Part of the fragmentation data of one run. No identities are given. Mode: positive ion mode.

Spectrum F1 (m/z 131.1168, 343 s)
strong (>30%): 97.008 131.120
medium (5-30%): 56.965 57.053 59.932 60.985 84.079 86.097 87.092 88.077 90.900 120.022 122.022 125.961

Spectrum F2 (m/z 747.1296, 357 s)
strong (>30%): 141.021 231.032 232.036 233.045 247.022 337.030 354.042 354.053 355.039 355.050 356.052 357.058 480.072 747.123

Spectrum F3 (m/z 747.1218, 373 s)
strong (>30%): 141.018 216.043 231.029 232.035 233.044 247.023 248.030 355.044 356.055 357.058 358.065 371.037 373.064 480.079

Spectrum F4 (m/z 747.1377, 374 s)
strong (>30%): 141.018 231.027 232.033 233.047 247.026 248.032 249.037 250.047 355.049 356.049 356.062 357.065 373.056 480.069

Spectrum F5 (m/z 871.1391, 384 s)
strong (>30%): 141.018 231.029 232.034 233.046 247.023 249.039 355.043 356.048 356.059 357.060 480.070 481.079 604.094 871.146

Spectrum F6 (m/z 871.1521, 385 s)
strong (>30%): 141.018 231.029 232.037 233.043 247.027 248.032 339.053 355.047 356.054 357.059 480.072 481.083 604.089 871.152

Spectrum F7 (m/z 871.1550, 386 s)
strong (>30%): 141.019 231.029 232.039 233.042 247.024 248.031 249.037 355.047 356.052 357.060 479.062 480.073 481.079 871.163

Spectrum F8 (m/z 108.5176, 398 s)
strong (>30%): 87.004 96.009
medium (5-30%): 55.934 68.951 70.946 72.937 86.008 90.948 95.014 99.948 106.963
weak (<5%): 79.052 97.007 105.069

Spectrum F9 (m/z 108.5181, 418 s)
strong (>30%): 87.004 96.009
medium (5-30%): 55.018 55.935 56.048 72.939 81.071 90.948 97.010 97.032 99.033 99.948 106.017
weak (<5%): 79.940

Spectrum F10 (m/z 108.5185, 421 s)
strong (>30%): 87.004
medium (5-30%): 55.934 56.966 72.936 86.009 88.005 90.900 90.950 93.022 96.009 97.009 99.952 106.017
weak (<5%): 67.041

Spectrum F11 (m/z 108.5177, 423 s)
strong (>30%): 87.003
medium (5-30%): 55.936 72.937 81.939 88.954 90.946 93.956 95.040 96.009 97.010 97.029 99.022 99.947 106.962

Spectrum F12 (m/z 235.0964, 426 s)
strong (>30%): 153.019
medium (5-30%): 55.058 91.055 95.017 113.028 139.040 139.042 141.056 154.019 154.025 161.065 163.043 187.963 204.954

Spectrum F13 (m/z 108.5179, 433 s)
strong (>30%): 87.004 90.947
medium (5-30%): 55.933 57.935 72.935 82.057 86.007 88.108 96.009 97.008 99.947 106.015 106.964
weak (<5%): 90.963

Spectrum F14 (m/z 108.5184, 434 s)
strong (>30%): 72.938 87.004 90.947 96.010 97.010
medium (5-30%): 55.934 56.966 66.020 71.938 72.923 86.006 88.007 90.053 99.947

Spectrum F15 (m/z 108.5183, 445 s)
strong (>30%): 87.004 88.008 90.947
medium (5-30%): 45.902 57.934 64.977 72.937 89.940 91.049 96.011 97.015 99.948 106.015 106.020

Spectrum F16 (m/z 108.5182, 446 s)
strong (>30%): 87.004 90.948 96.009 97.012
medium (5-30%): 55.938 57.933 67.053 68.994 71.954 72.936 81.936 94.040 97.006 99.946

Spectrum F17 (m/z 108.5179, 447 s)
strong (>30%): 87.004 90.946 96.009 97.009
medium (5-30%): 55.933 56.964 72.937 83.935 86.006 88.002 88.952 99.947 106.013 106.966

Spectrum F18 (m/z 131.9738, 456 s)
strong (>30%): 97.008
medium (5-30%): 56.049 70.062 86.095 86.104 90.904 90.950 92.940 97.914 107.974 108.913 108.960 125.001 130.161

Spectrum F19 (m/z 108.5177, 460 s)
strong (>30%): 72.936 87.004 90.946 96.009 97.009
medium (5-30%): 55.935 57.935 77.991 93.961 99.949 105.014 106.015 106.083 106.962

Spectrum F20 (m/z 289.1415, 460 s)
strong (>30%): 210.934 289.138
medium (5-30%): 91.054 107.090 109.062 111.082 149.093 167.109 182.914 190.995 202.967 210.918 229.115 287.245

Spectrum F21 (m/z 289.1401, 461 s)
strong (>30%): 289.143
medium (5-30%): 81.072 107.083 111.043 161.011 169.100 176.982 179.024 180.095 192.019 211.895 213.166 214.954 232.187

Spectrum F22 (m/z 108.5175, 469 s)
strong (>30%): 87.004 96.009
medium (5-30%): 72.938 81.937 86.007 88.006 90.949 97.010 99.950 104.020 105.019 106.016
weak (<5%): 57.933 68.983

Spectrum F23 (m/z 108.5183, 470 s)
strong (>30%): 87.005 96.009
medium (5-30%): 53.038 55.935 56.965 72.938 90.949 97.009 99.949 101.944 106.015
weak (<5%): 53.938 98.091 105.014

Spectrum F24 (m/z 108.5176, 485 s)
strong (>30%): 87.005 90.947 96.009
medium (5-30%): 57.936 72.936 94.011 94.983 95.018 97.008 98.012 99.946 101.949 106.012 106.961

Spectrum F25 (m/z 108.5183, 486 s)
strong (>30%): 87.004 96.009
medium (5-30%): 55.934 62.084 72.937 86.007 88.025 90.946 92.947 96.871 97.010 97.029 99.950 106.015

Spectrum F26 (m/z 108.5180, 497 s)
strong (>30%): 87.005 90.947 96.010 97.009
medium (5-30%): 55.934 69.010 71.931 74.973 85.913 86.008 91.054 99.948 106.015 106.962

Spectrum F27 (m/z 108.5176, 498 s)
strong (>30%): 87.004 96.010 97.010 106.015
medium (5-30%): 55.934 56.965 72.907 82.051 83.938 90.948 90.951 99.015 99.947 106.961

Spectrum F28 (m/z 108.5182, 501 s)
strong (>30%): 87.005 90.948 96.010 97.008 97.030
medium (5-30%): 72.936 82.938 86.006 88.004 88.023 91.053 101.955 106.014 106.965

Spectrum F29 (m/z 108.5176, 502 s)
strong (>30%): 55.933 87.004 96.009
medium (5-30%): 53.998 57.934 71.940 72.936 77.955 87.018 90.946 97.009 99.947 100.951 106.017

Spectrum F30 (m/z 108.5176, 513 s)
strong (>30%): 87.005 90.949 96.009 97.008 106.015
medium (5-30%): 54.937 55.935 57.934 79.944 86.006 88.004 92.950 102.957 105.935

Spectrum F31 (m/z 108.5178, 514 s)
strong (>30%): 87.004 96.009
medium (5-30%): 53.941 57.934 70.941 72.937 72.948 87.949 90.948 97.008 97.029 99.949 106.963

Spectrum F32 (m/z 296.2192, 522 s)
strong (>30%): 296.219
medium (5-30%): 80.948 85.030 137.129 169.101 170.093 171.088 173.996 185.105 210.934 229.093 235.134 250.939 253.093

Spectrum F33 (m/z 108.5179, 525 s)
strong (>30%): 55.934 72.937 87.004 96.009 97.010 106.015
medium (5-30%): 56.966 65.037 81.937 90.947 93.956 99.946 101.949 105.013

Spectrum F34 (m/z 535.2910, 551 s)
strong (>30%): 535.292
medium (5-30%): 109.102 139.038 153.018 185.039 185.053 240.979 457.966 459.208
weak (<5%): 151.113 223.004 365.259 423.272 533.296

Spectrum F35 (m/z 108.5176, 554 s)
strong (>30%): 57.933 72.941 87.004 90.947 96.009 97.009
medium (5-30%): 72.932 73.997 78.035 93.059 99.948 102.956 106.015 106.961

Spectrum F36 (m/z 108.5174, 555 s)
strong (>30%): 87.005 90.947 96.010 97.009
medium (5-30%): 57.934 78.001 86.009 88.006 88.024 88.054 92.946 93.956 99.946 106.017

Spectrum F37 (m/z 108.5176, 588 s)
strong (>30%): 87.005 96.009 97.009
medium (5-30%): 55.934 56.963 57.934 70.040 81.052 90.947 91.057 99.017 99.948 106.015 106.962

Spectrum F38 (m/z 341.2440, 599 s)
strong (>30%): 341.245
medium (5-30%): 81.072 91.054 118.084 161.095 175.146 197.133 225.139 295.198 309.203
weak (<5%): 115.094 158.114 165.062 183.120

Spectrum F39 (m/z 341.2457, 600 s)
strong (>30%): 341.245
medium (5-30%): 79.055 153.027 187.160 223.156 267.225 270.192 339.233
weak (<5%): 91.054 157.093 159.120 161.130 175.159 267.209

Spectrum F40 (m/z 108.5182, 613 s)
strong (>30%): 87.005 97.010
medium (5-30%): 53.001 55.935 57.935 59.921 72.936 81.936 86.013 90.941 90.946 91.055 93.056 106.015

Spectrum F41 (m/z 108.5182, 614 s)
strong (>30%): 87.004 90.947 96.010 97.010
medium (5-30%): 57.936 72.937 74.936 77.998 81.937 97.990 99.948 105.934 106.016 106.962

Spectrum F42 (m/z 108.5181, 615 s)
strong (>30%): 87.003 88.005 90.947 96.009 97.009
medium (5-30%): 55.934 57.936 72.934 74.935 84.004 86.006 98.938 106.016

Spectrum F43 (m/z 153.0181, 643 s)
strong (>30%): 153.018
medium (5-30%): 63.023 83.928 97.036 111.044 125.013 140.990 151.057
weak (<5%): 69.034 93.058 110.067 119.059 121.061 128.072

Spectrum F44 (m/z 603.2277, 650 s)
strong (>30%): 498.208 499.227 527.208 603.226
medium (5-30%): 498.224 500.222 500.232 501.243 501.258 528.207 528.228 529.210 529.237 544.212

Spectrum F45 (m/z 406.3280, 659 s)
strong (>30%): 360.325 406.329
medium (5-30%): 361.329
weak (<5%): 362.332

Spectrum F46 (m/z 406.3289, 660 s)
strong (>30%): 360.323 406.328
medium (5-30%): 361.325

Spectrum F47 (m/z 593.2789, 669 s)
strong (>30%): 533.265 593.275
medium (5-30%): 460.213 460.232 533.253 533.287 591.240
weak (<5%): 285.219 306.127 534.254 534.275 575.254 590.253 591.364

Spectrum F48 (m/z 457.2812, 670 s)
strong (>30%): 457.276
medium (5-30%): 119.085 135.120 167.019 172.100 251.144 265.044 441.374
weak (<5%): 138.138 162.103 313.159 362.273 399.198 431.174

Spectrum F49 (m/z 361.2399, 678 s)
strong (>30%): 361.243
medium (5-30%): 192.041 193.046 205.048
weak (<5%): 90.916 121.100 122.976 147.049 164.052 179.042 180.042 194.053 234.896 319.227

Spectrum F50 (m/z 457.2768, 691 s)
strong (>30%): 457.275
medium (5-30%): 111.083 126.099 349.093
weak (<5%): 67.053 87.046 123.114 149.131 189.162 191.069 203.177 243.218 289.177 309.282

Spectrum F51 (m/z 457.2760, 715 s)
strong (>30%): 109.107 163.057 191.180 193.125 223.211 267.212 313.161 359.008
medium (5-30%): 120.088 128.107 137.093 177.159 207.178 395.329

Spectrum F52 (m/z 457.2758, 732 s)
strong (>30%): 457.271
medium (5-30%): 107.087 413.287
weak (<5%): 94.066 113.064 133.083 150.099 161.129 188.031 189.046 193.104 202.855 204.178 454.405

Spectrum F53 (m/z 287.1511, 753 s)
strong (>30%): 180.080 181.087
medium (5-30%): 111.081 135.120 179.079 180.016 182.092 198.101
weak (<5%): 123.116 168.080 183.098 195.097 198.091 244.115

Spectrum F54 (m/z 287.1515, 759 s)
strong (>30%): 180.082 181.089
medium (5-30%): 86.061 180.057 180.125 183.803 194.086 195.094 196.078 271.116 287.150
weak (<5%): 149.135 165.064 191.080

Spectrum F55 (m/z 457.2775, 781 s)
strong (>30%): 457.276
weak (<5%): 163.138 251.163 256.163 313.167 314.168 315.175 356.049 369.220 370.234 455.263

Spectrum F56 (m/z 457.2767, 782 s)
strong (>30%): 457.278
weak (<5%): 87.042 95.084 105.957 313.157 314.171 328.023 385.777 397.444 410.357 430.024 450.195 455.425

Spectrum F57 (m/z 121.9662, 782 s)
strong (>30%): 62.930 64.924 105.071 106.067 121.968
medium (5-30%): 51.024 95.052 95.064 98.949 99.083 103.051 108.908 120.076 120.082

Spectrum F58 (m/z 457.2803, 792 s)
strong (>30%): 457.279
medium (5-30%): 292.022 455.235
weak (<5%): 252.738 313.149 313.160 369.221 428.035 428.693

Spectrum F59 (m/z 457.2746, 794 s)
strong (>30%): 457.274
medium (5-30%): 261.145 385.249
weak (<5%): 87.040 97.098 111.116 116.852 121.125 313.153 323.092

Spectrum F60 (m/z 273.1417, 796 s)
strong (>30%): 167.075 180.082 181.085
medium (5-30%): 95.054 106.065 107.089 154.063 154.070 168.076 182.090 215.139 257.115 271.155 271.180

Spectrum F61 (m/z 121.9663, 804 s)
strong (>30%): 62.930 79.052 93.069 97.041 98.952 109.064 121.969
medium (5-30%): 44.963 67.052 93.052 105.068 105.076 106.064 120.086

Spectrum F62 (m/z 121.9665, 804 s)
strong (>30%): 55.018 62.928 64.927 64.931 94.064 97.969 107.072 108.055
medium (5-30%): 103.053

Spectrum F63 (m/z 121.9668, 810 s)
strong (>30%): 67.056 95.048 105.041 105.067 106.065 107.049 107.069 108.055 108.069 115.965 120.084 121.964
medium (5-30%): 44.915

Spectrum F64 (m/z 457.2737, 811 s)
strong (>30%): 457.279
medium (5-30%): 430.236 443.309
weak (<5%): 220.234

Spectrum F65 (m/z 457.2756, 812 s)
strong (>30%): 457.276
weak (<5%): 89.059 220.872 221.148 233.170 242.306 449.302 455.385 455.431

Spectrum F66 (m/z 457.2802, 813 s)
strong (>30%): 457.275
weak (<5%): 202.986 250.984 296.699 313.157 314.163 425.352 454.655

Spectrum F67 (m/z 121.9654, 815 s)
strong (>30%): 62.930 64.927 78.046 79.055 93.071 94.066 95.061 113.964 121.966
medium (5-30%): 53.040 95.049 105.069

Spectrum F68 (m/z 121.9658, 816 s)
strong (>30%): 55.017 62.927 65.038 78.040 79.050 80.050 80.061 95.051 98.949 99.948 99.963 105.074 109.061 121.964

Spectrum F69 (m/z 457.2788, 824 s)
strong (>30%): 457.276
weak (<5%): 90.064 142.899 145.120 174.840 181.810 276.044 314.165 323.685 407.416 433.527 454.289

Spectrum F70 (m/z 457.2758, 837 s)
strong (>30%): 457.273
medium (5-30%): 455.251
weak (<5%): 129.071 233.016 281.298 284.852 313.164 314.159 352.264 386.695 414.944 453.806

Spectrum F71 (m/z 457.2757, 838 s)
strong (>30%): 457.281
medium (5-30%): 313.160 413.275
weak (<5%): 89.057 126.932 184.945 210.880 227.828 387.152 402.309 410.277 412.997 425.196 431.989

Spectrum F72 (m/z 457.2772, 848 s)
strong (>30%): 457.281
medium (5-30%): 79.058 315.164
weak (<5%): 89.059 97.064 107.110 174.126 207.076 216.030 224.933 313.161

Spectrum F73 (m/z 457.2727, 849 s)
strong (>30%): 457.277
medium (5-30%): 208.223 237.156
weak (<5%): 224.116 313.156 314.157 357.751 445.545

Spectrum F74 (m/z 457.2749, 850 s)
strong (>30%): 457.278
medium (5-30%): 89.059 315.178
weak (<5%): 91.056 239.225 313.174 370.221 445.881

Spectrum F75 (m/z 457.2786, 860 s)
strong (>30%): 457.277 457.281
weak (<5%): 81.070

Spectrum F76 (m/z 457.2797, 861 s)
strong (>30%): 457.280
medium (5-30%): 259.848 313.163 314.170
weak (<5%): 58.080 102.128 313.185 315.073 369.220

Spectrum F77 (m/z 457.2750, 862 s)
strong (>30%): 175.991 303.029 359.032 455.186

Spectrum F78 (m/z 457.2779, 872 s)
strong (>30%): 457.273
medium (5-30%): 313.159 313.182
weak (<5%): 315.179

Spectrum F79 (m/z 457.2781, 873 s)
strong (>30%): 457.283
weak (<5%): 50.909 249.058 267.880 313.173 400.479

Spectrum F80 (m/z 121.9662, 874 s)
strong (>30%): 55.018 62.929 77.039 81.038 93.036 93.099 95.068 95.086 98.950 102.047 105.071 105.078 106.064 121.963

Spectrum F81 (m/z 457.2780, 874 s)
strong (>30%): 457.278
medium (5-30%): 193.125 313.188 455.276
weak (<5%): 102.125 193.141 229.195 240.041 371.037 373.264

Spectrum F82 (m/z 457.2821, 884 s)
strong (>30%): 457.276
medium (5-30%): 313.172
weak (<5%): 109.142 179.104 226.032 323.840 398.004 411.392 423.337 428.336

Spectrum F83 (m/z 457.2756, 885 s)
strong (>30%): 457.279
medium (5-30%): 217.109 313.155
weak (<5%): 199.023 204.035 242.846 279.024 442.458

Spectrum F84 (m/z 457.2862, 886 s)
strong (>30%): 457.287
weak (<5%): 77.877 163.147 174.991 313.165

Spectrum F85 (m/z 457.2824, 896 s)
strong (>30%): 457.278
medium (5-30%): 313.161 455.275
weak (<5%): 316.338 342.860 438.180

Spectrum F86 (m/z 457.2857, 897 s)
strong (>30%): 457.282
medium (5-30%): 278.879 313.174
weak (<5%): 146.954 339.169 428.509 433.694 436.421 454.793

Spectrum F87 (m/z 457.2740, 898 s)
strong (>30%): 457.276
medium (5-30%): 47.985 158.060 260.734 338.856 455.389
weak (<5%): 90.066 337.064

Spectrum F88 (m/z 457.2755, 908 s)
strong (>30%): 457.280
weak (<5%): 131.892 153.113 234.869 448.823 451.328 452.395

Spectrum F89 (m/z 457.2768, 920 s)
strong (>30%): 457.277
weak (<5%): 234.298

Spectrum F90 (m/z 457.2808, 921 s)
strong (>30%): 457.278
weak (<5%): 295.146 296.210 313.162 318.811 355.670 455.270

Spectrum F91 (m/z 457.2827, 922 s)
strong (>30%): 457.281
medium (5-30%): 448.159
weak (<5%): 83.002 121.874 234.088 313.170 314.174 352.359 424.884 448.124

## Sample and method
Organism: Dictyotales
Acquired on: UHPLC-ESI-MS qTof
Preparation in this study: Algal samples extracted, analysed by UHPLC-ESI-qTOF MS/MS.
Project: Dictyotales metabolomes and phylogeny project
